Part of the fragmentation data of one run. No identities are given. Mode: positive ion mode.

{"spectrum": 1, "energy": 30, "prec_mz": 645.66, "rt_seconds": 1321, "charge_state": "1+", "x": [52.31,52.82,53.29,56.60,59.80,61.04,63.63,65.67,65.93,68.11,69.21,71.67,92.86,139.78,141.30,154.14,178.29,199.49,220.23,243.76,243.78,301.49,324.83,408.14,545.88,548.46], "intensity": [34.0,36.3,38.5,38.3,34.5,49.1,36.2,37.6,42.7,36.7,37.8,43.6,38.6,36.4,43.5,38.2,38.2,38.5,38.0,40.1,38.4,100.0,46.8,40.4,49.2,39.0]}

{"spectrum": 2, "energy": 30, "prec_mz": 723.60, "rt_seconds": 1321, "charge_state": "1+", "x": [62.99,68.17,68.19,68.24,68.26,71.16,75.92,77.25,78.49,136.45,143.82,154.33,163.03,224.27,254.42,277.38,339.70,374.31], "intensity": [40.6,37.2,36.0,34.7,40.1,37.8,37.1,38.2,38.9,41.5,37.9,38.5,39.6,100.0,40.0,35.5,39.3,39.4]}

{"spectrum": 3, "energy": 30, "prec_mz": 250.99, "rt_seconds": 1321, "x": [56.11,62.91,63.04,64.19,64.47,65.44,65.46,65.50,65.51,71.07,71.32,76.29,90.53,92.73,107.25,111.18,113.36,133.30,135.10,144.19,148.11,148.94,161.01,172.86,178.85,202.24,224.54], "intensity": [34.0,34.9,35.8,36.9,29.6,38.7,35.3,37.3,37.7,50.6,34.9,32.1,35.7,41.4,32.3,30.6,34.8,34.8,39.5,35.5,45.0,36.5,34.9,41.3,33.6,34.5,100.0]}

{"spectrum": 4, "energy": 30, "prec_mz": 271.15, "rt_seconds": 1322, "x": [52.61,60.45,62.84,62.87,65.37,68.11,84.42,129.90,152.63,199.85,244.12], "intensity": [73.4,73.7,73.1,82.4,79.5,100.0,79.4,79.4,78.6,83.1,79.7]}

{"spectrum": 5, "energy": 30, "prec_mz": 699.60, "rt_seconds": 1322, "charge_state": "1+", "x": [52.45,56.61,58.30,63.47,65.98,68.68,74.61,75.26,84.85,88.80,92.61,103.54,117.89,151.50,160.01,285.16,301.49,357.35,381.22,409.65,642.60,668.74], "intensity": [32.9,29.1,29.9,32.2,33.9,30.0,31.0,32.7,33.5,29.5,35.2,32.2,32.0,33.5,31.1,39.0,100.0,31.4,40.3,36.2,40.6,37.8]}

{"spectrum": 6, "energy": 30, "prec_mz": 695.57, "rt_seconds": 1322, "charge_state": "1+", "x": [60.06,62.93,63.03,63.05,65.58,68.28,68.29,68.29,68.65,71.07,71.18,71.19,71.37,74.13,74.40,84.69,85.84,92.94,101.30,106.34,110.90,150.55,164.08,221.91,221.92,293.14,301.49,368.05,450.74], "intensity": [23.7,33.1,27.0,38.7,28.3,30.2,29.8,24.7,24.3,22.2,35.4,26.1,26.0,25.3,26.6,31.2,25.1,24.9,25.2,26.5,24.0,27.0,24.3,100.0,54.7,27.8,61.8,27.0,33.4]}

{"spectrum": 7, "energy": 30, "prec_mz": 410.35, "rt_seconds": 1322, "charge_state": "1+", "x": [58.93,64.47,68.17,74.14,88.85,91.35,131.72,150.46,156.45,168.30,184.17,222.10,222.11,301.50], "intensity": [31.8,34.6,41.8,31.2,36.4,36.4,35.2,35.4,35.9,34.6,41.0,100.0,90.0,56.6]}

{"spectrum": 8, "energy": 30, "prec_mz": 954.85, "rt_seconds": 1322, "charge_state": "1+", "x": [66.25,68.73,68.74,68.75,70.66,74.75,84.53,89.21,94.18,211.34,226.03,229.55,257.21,301.48,307.29,534.76,631.87,730.95,923.06], "intensity": [30.7,24.4,22.5,29.3,22.1,26.4,22.1,24.8,29.1,27.7,24.4,26.0,28.8,100.0,24.6,30.7,27.9,33.2,30.4]}

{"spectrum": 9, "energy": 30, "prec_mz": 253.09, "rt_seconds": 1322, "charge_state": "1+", "x": [56.63,59.22,60.58,63.06,65.59,65.59,71.02,71.43,71.68,73.15,74.17,74.28,74.28,84.62,105.37,152.85,156.90,164.07,179.83,180.75,183.36,192.52,222.06,222.08], "intensity": [29.7,26.5,28.7,25.2,33.8,32.9,27.1,26.4,29.6,32.4,34.2,27.1,27.3,27.0,27.1,29.4,31.3,29.2,27.4,31.6,30.6,27.8,100.0,58.1]}

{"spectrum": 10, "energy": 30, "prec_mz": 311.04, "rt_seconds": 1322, "x": [61.63,65.36,65.55,66.39,70.89,73.76,74.00,77.87,83.24,83.48,89.85,102.05,172.50,198.94,225.52,234.50,248.29,263.63], "intensity": [41.1,33.1,35.3,34.3,44.4,37.5,38.0,31.4,39.9,36.8,37.0,36.1,42.9,36.9,100.0,38.7,34.4,39.1]}

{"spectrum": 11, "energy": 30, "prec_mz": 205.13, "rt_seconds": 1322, "x": [56.88,59.33,60.60,60.88,62.80,65.41,65.41,68.11,74.07,77.28,79.04,82.64,84.47,88.50,101.36,115.26,141.30,148.47], "intensity": [77.1,90.8,69.2,80.3,90.0,76.9,96.3,100.0,99.3,83.3,64.8,78.1,75.4,83.3,85.4,79.8,76.3,73.8]}

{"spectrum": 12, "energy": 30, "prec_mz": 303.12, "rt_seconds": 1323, "x": [54.68,65.98,66.03,68.71,68.72,68.88,71.13,77.94,82.90,84.11,89.33,133.40,163.90,198.37,204.20,206.95,223.23,223.24,227.51,228.16,232.85,301.49], "intensity": [26.6,27.1,23.4,30.5,28.1,24.7,23.4,25.2,27.6,22.5,29.7,24.2,24.0,29.6,24.8,27.8,22.7,100.0,27.4,26.0,25.6,30.7]}

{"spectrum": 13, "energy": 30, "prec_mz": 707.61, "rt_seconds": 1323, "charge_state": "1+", "x": [51.08,51.55,53.10,55.18,55.41,56.38,60.95,61.47,65.54,68.07,68.26,71.06,73.76,74.10,76.92,77.59,79.84,102.32,118.98,222.66,229.39,234.63,301.49], "intensity": [24.1,22.7,19.6,21.7,24.5,22.1,24.2,22.5,22.9,22.3,23.8,28.3,24.6,24.2,21.4,22.2,20.1,21.7,23.3,100.0,21.9,25.6,37.7]}

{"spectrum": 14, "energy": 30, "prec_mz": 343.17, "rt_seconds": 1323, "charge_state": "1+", "x": [57.07,61.42,62.86,62.88,62.88,62.90,66.12,70.99,76.98,77.32,83.41,88.83,103.46,106.14,108.14,109.25,120.26,136.45,163.84,164.04,172.84,222.92,224.55,256.54,290.63,295.16,301.48], "intensity": [32.8,37.7,33.9,34.8,42.9,36.3,37.5,42.2,35.7,36.2,39.0,33.4,33.4,37.7,35.4,34.7,37.1,39.2,37.8,48.4,36.3,37.2,38.0,35.6,38.2,43.8,100.0]}

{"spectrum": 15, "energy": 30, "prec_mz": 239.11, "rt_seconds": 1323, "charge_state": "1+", "x": [62.95,65.40,67.22,71.09,71.13,113.36,145.44,184.83,199.54,224.91], "intensity": [58.7,44.4,40.3,50.6,57.5,42.0,44.7,42.5,43.7,100.0]}

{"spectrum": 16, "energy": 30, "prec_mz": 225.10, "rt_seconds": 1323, "x": [50.24,56.11,60.43,62.95,68.17,68.19,68.21,68.24,71.12,77.13,77.40,85.20,95.58,140.09], "intensity": [66.0,70.3,69.1,83.7,73.8,90.7,94.6,84.6,72.0,71.0,100.0,73.8,73.8,73.6]}

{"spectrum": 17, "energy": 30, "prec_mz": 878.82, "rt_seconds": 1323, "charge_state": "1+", "x": [65.51,65.52,68.20,68.20,69.83,70.88,71.02,74.00,74.05,74.14,74.16,86.39,97.79,102.10,128.37,146.29,165.07,178.09,187.03,222.88,301.50,454.63,455.65,618.52,640.84,642.93,694.82,802.98], "intensity": [26.8,29.8,25.8,36.3,27.2,27.7,27.5,28.0,31.3,25.7,26.7,26.2,34.4,25.8,26.6,24.0,24.5,28.1,25.0,100.0,36.9,25.9,27.8,30.4,30.2,28.1,27.7,26.8]}

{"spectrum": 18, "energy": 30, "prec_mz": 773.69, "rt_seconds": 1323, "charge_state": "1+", "x": [63.32,63.42,71.57,76.91,92.78,93.56,119.45,301.48,301.50,373.79,447.60,510.31,611.94,753.04,758.73,764.88], "intensity": [36.5,39.6,32.0,29.6,36.1,31.3,35.5,63.6,100.0,36.7,35.6,41.9,32.0,40.1,37.0,38.3]}

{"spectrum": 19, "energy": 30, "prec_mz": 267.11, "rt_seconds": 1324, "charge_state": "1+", "x": [63.07,65.48,65.55,68.28,73.76,82.37,97.64,106.21,129.01,131.14,184.45,195.48,225.65], "intensity": [65.0,75.5,76.3,74.3,59.2,58.8,60.6,58.1,63.4,57.5,68.2,58.4,100.0]}

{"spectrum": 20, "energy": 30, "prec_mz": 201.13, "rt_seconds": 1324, "x": [56.47,58.30,63.08,65.62,65.64,68.25,68.32,68.34,74.15,88.64,101.08,127.73,164.96], "intensity": [98.3,83.3,82.3,85.7,100.0,92.0,93.8,83.7,85.8,81.4,77.4,74.9,87.0]}

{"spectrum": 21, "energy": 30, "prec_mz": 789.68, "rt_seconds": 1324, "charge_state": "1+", "x": [57.06,62.90,62.98,63.00,65.01,65.55,65.55,68.25,68.25,71.13,77.43,77.45,77.52,84.65,100.61,105.32,111.33,129.80,130.84,160.96,162.85,186.78,232.45,301.49,515.73,554.88,738.51], "intensity": [22.3,26.9,25.0,30.4,27.1,25.4,29.4,34.9,27.3,34.1,26.4,35.4,25.0,31.8,25.7,25.3,24.9,25.7,28.5,24.8,31.0,31.0,29.7,100.0,27.2,29.0,30.4]}

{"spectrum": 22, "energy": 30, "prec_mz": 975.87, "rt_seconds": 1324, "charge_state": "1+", "x": [68.79,68.90,69.68,73.36,74.73,76.58,94.84,97.64,102.83,103.05,103.15,108.88,142.27,175.65,217.46,284.47,301.47,301.49,523.63,650.07,756.64,776.11,912.27,916.58], "intensity": [28.2,30.7,27.4,29.4,28.4,28.1,24.5,29.3,28.7,28.0,30.1,29.3,28.3,28.6,31.9,34.8,46.4,100.0,28.4,32.2,30.3,34.5,30.5,33.9]}

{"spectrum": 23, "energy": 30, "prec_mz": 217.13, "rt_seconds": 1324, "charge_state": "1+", "x": [52.54,60.54,62.86,62.97,65.49,65.53,65.58,68.19,74.22,80.78,87.10,87.76,101.17,163.82,189.12], "intensity": [80.4,93.8,99.2,93.1,95.8,99.9,94.5,92.4,76.3,84.9,85.9,88.9,95.9,91.0,100.0]}

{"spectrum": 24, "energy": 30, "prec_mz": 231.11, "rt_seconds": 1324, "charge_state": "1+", "x": [50.71,53.12,54.84,58.31,65.39,68.11,74.00,78.25,80.85,100.85,124.64,141.45,174.60,177.45,185.35,194.61,224.83,224.84], "intensity": [46.1,41.1,44.5,46.1,53.2,44.9,44.2,42.9,51.5,45.4,43.8,45.4,52.0,41.8,46.1,45.6,100.0,48.2]}

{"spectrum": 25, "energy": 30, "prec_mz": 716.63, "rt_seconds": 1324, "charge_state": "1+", "x": [53.56,54.27,60.20,63.29,65.47,65.48,67.30,68.80,72.91,146.07,149.41,162.76,179.19,192.38,210.46,225.13,225.15,306.73,317.68,386.77,413.92,465.02,710.13], "intensity": [59.0,53.7,62.3,56.5,59.3,55.4,49.0,60.7,60.2,58.4,53.8,54.7,61.5,63.9,73.0,86.4,100.0,62.4,68.4,76.8,69.1,66.6,73.0]}

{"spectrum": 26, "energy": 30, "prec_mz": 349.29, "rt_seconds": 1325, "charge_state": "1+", "x": [50.67,56.21,61.84,63.05,63.09,63.11,65.60,65.62,67.89,68.28,68.30,68.35,68.69,71.12,77.48,80.85,86.96,125.81,156.09,167.11,167.20,237.59,242.87,301.50,343.93], "intensity": [30.2,29.9,33.1,37.8,33.2,46.6,35.4,33.3,28.2,36.2,40.3,31.0,29.7,33.7,34.5,33.5,31.4,29.4,28.4,29.7,30.2,31.1,37.2,100.0,31.8]}

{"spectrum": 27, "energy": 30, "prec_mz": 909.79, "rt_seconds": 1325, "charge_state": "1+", "x": [64.00,65.63,71.17,73.58,79.72,80.86,88.78,120.49,133.68,145.51,301.48,504.86,580.74,629.41,730.98,798.31], "intensity": [26.9,27.2,29.7,23.2,25.2,30.2,26.3,28.7,26.0,28.1,100.0,33.0,29.6,25.0,28.6,32.5]}

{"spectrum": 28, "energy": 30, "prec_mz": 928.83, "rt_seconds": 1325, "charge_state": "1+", "x": [78.06,81.56,82.65,93.31,100.21,127.34,154.63,166.71,188.81,224.89,240.08,252.01,273.79,301.50,325.01,409.26,485.51,489.87,492.80,643.31,701.90,885.65], "intensity": [54.5,56.5,55.0,61.9,61.2,58.3,57.4,59.4,55.2,54.8,63.1,54.3,65.9,100.0,62.9,69.4,54.3,55.5,57.6,63.8,54.9,59.0]}

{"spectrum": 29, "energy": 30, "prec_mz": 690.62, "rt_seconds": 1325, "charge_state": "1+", "x": [53.75,56.27,62.99,63.02,63.03,63.04,64.58,68.24,68.30,69.18,72.35,83.71,87.15,117.61,132.24,142.09,150.42,225.59,235.88,240.60,305.58,351.20,393.91,403.30], "intensity": [46.0,51.2,45.7,49.3,45.6,53.2,47.5,49.4,67.8,45.8,47.3,52.9,53.7,59.3,49.9,48.6,53.3,100.0,50.2,48.7,52.0,60.4,52.1,55.7]}

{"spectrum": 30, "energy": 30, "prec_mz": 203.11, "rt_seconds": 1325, "x": [54.24,62.69,65.49,65.50,70.98,82.67,87.06,88.67,90.99,97.35,99.96,102.25,104.54,106.60,135.05,143.12,154.16,173.85,176.44], "intensity": [81.9,86.2,90.2,99.9,96.3,88.9,100.0,87.1,82.2,97.6,84.1,83.4,91.3,77.2,93.2,85.6,95.5,87.6,83.0]}

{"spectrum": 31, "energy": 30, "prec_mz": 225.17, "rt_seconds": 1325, "x": [54.61,57.46,59.24,60.31,62.90,62.97,69.12,82.14,86.22,120.96,222.18], "intensity": [23.7,19.7,19.7,20.0,21.2,21.6,24.9,28.2,23.9,25.4,100.0]}

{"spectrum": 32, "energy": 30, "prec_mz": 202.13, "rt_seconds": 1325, "x": [60.45,63.47,66.00,66.03,66.07,68.72,77.98,91.08,103.48,119.54,140.58,180.54,192.03], "intensity": [80.6,86.4,90.0,91.0,98.5,92.8,81.8,86.7,88.9,88.3,100.0,81.0,95.0]}

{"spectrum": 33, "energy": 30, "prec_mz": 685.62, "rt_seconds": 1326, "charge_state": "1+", "x": [52.32,54.93,60.65,62.88,65.59,82.94,87.18,108.85,116.93,118.77,120.14,122.63,133.49,144.98,147.48,159.65,188.54,208.70,222.38,227.55,227.67,266.98,301.48,343.71,383.92,528.25], "intensity": [19.4,17.4,20.0,20.7,27.6,19.8,20.0,19.2,17.8,19.9,18.2,21.6,23.8,19.9,19.3,19.5,20.7,20.2,100.0,20.2,21.6,25.6,23.1,20.9,20.9,24.6]}

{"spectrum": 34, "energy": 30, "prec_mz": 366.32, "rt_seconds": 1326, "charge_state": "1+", "x": [52.33,54.02,57.20,59.77,60.83,63.00,63.28,68.24,70.83,71.19,74.04,137.71,150.02,154.75,177.38,208.83,221.80,232.25,242.46,242.51,255.44,287.93,297.56,298.80,301.49], "intensity": [21.6,21.3,22.5,19.1,22.2,25.3,20.6,20.1,22.3,32.4,21.9,20.2,25.4,20.4,28.1,22.6,100.0,24.3,23.2,21.9,24.9,24.2,25.5,22.9,40.0]}

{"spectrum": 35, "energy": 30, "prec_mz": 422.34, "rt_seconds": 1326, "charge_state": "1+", "x": [50.78,51.06,60.48,65.42,65.45,65.48,70.97,71.11,76.31,76.61,78.23,88.46,110.18,111.09,135.70,163.64,225.33,271.65,290.58], "intensity": [36.7,35.8,41.9,42.2,35.4,40.3,48.0,38.6,43.9,40.2,39.4,42.2,38.0,43.7,40.7,47.8,100.0,45.8,45.5]}

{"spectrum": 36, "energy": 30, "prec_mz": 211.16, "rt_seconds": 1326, "x": [54.22,56.99,61.05,61.07,62.37,63.50,68.77,68.81,82.07,86.73,87.72,120.27,137.26,138.52,139.97,163.00,167.29,178.12,179.38,200.29,206.40], "intensity": [93.5,83.6,83.3,87.0,87.3,88.1,94.8,93.3,93.4,95.4,95.8,91.7,78.9,86.8,83.4,83.8,94.8,82.1,90.1,100.0,90.2]}

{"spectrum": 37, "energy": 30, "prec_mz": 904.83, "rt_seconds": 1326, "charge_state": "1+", "x": [65.64,68.29,68.32,73.92,76.65,76.86,80.83,84.20,87.47,103.18,132.29,133.46,180.26,224.39,224.40,239.01,240.92,241.46,252.02,292.93,306.91,311.47,357.06,452.81,527.77,595.96], "intensity": [65.5,70.4,54.0,40.0,43.0,41.1,42.1,50.5,44.9,52.1,51.5,48.0,47.1,62.2,100.0,52.3,50.1,50.4,46.2,49.1,47.1,52.1,51.8,49.0,49.1,46.1]}

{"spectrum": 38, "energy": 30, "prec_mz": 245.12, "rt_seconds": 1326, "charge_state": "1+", "x": [50.11,53.68,64.23,65.57,68.36,71.24,84.69,102.49,102.51,134.88,153.06,170.32,176.84,182.16,202.52,222.72], "intensity": [27.4,26.9,24.9,24.5,27.8,28.1,30.5,28.1,27.7,29.7,37.8,27.5,33.0,31.3,29.2,100.0]}

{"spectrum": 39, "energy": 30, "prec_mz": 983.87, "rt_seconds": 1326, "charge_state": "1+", "x": [68.17,68.23,68.26,68.29,68.31,73.93,74.18,80.98,81.01,136.54,139.20,164.12,171.18,212.37,221.93,233.89,241.93,245.84,301.48,483.85], "intensity": [15.3,20.5,19.8,17.7,18.6,15.3,17.3,20.8,17.3,16.1,19.1,17.0,21.7,16.5,100.0,16.1,15.2,15.8,34.0,19.1]}

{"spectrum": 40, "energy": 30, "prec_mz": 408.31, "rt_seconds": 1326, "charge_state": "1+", "x": [54.29,59.53,63.52,63.63,64.30,67.39,68.93,68.94,77.67,84.20,85.32,107.30,120.40,219.13,221.92,225.18,264.38,286.84,363.15], "intensity": [20.1,17.2,19.8,19.3,16.1,18.9,15.6,16.2,17.8,18.8,19.4,17.9,16.6,17.8,100.0,18.6,20.2,19.5,23.2]}

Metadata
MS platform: Thermo Q Exactive HF-X Orbitrap
Run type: pooled QC
Method: reversed phase C30, polarity switching
This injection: material: Blood (plasma); sec fraction: QC Pool; chromatography: Reversed phase; Thermo Accucore C30 (150 x 2.1 mm, 2.6 µm)
Data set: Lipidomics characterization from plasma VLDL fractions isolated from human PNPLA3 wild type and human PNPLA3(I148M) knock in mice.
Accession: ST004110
